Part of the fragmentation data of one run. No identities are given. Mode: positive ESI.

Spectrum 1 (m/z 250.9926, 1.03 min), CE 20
strong (>30%): 196.9652 223.9745 241.9865

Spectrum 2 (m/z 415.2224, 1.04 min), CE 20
strong (>30%): 119.0846 135.0777

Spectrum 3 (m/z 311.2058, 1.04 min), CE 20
strong (>30%): 91.0541 149.0215

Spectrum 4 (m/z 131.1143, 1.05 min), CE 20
strong (>30%): 86.0960

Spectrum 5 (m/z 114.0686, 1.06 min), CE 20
strong (>30%): 70.0649 114.0654

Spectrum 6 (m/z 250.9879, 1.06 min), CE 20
strong (>30%): 196.9641 223.9749 241.9855 250.9869

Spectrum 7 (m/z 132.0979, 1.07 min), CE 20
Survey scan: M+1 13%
strong (>30%): 86.0960

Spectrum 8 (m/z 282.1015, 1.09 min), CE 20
strong (>30%): 73.0284 282.1003

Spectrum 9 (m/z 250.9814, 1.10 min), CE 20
strong (>30%): 196.9642 223.9745 241.9864

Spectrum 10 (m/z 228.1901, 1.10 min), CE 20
strong (>30%): 81.0695 83.0857 95.0856 109.1017

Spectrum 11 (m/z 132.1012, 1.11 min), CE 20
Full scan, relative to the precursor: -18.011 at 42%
strong (>30%): 86.0964

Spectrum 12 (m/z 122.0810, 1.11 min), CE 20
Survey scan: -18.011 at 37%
strong (>30%): 122.0946

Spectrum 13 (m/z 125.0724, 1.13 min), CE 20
strong (>30%): 84.0436

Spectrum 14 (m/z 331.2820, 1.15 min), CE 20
strong (>30%): 91.0541 149.0213

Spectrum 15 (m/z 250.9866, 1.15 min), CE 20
strong (>30%): 196.9640 223.9745 241.9857 250.9869

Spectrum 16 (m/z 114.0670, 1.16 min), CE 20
strong (>30%): 70.0646 114.0660

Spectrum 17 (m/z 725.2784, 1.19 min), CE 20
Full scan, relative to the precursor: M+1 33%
strong (>30%): 419.2359 475.2973 476.3012
medium (5-30%): 250.9886 363.1732 420.2440 725.2695

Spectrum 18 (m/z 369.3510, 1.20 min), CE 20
strong (>30%): 369.3528

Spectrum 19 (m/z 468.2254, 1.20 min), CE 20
strong (>30%): 127.1103
medium (5-30%): 109.1013 128.1130 325.0954

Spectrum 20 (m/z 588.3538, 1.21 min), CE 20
strong (>30%): 114.0654

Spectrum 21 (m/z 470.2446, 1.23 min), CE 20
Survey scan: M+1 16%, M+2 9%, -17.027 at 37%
strong (>30%): 127.1103
medium (5-30%): 69.0701 109.1009 128.1139 435.2081

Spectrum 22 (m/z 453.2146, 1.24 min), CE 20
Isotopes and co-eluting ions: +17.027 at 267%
strong (>30%): 69.0697 111.1165 127.1102
medium (5-30%): 109.1009 129.1263

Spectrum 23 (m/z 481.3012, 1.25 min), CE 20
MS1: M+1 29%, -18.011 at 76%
strong (>30%): 463.2886

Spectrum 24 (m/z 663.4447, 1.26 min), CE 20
strong (>30%): 607.3909 663.4539

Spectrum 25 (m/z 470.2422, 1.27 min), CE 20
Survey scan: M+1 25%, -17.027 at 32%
strong (>30%): 127.1104
medium (5-30%): 69.0698 109.1012 128.1136
weak (<5%): 111.1164 325.0965 435.2059

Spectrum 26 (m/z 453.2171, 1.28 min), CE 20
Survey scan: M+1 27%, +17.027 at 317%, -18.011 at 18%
strong (>30%): 69.0700 111.1163 127.1105
medium (5-30%): 109.1014

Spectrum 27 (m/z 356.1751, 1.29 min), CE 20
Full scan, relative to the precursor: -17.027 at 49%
strong (>30%): 71.0854 227.0204

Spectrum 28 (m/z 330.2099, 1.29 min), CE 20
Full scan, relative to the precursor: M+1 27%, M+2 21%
strong (>30%): 91.0542

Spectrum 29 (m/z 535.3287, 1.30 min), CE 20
strong (>30%): 419.2329 475.2981

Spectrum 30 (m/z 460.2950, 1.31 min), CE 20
strong (>30%): 363.3138

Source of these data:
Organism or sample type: Homo sapiens
Acquired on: Bruker Impact II QqTOF
Study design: Serum metabolomics of adults with NAFLD-related cirrhosis, grouped as compensated or decompensated at baseline. The study asks whether serum metabolic signatures support gut microbial signatures of hepatic decompensation.
Run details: material: serum; clinical group: compensated NAFLD-related cirrhosis; method: HILIC; SeQuant ZIC-pHILIC Column; Bruker Impact II QqTOF; chromatography: HILIC; SeQuant ZIC-pHILIC Column
Study: Cirrhosis-related metabolomics study
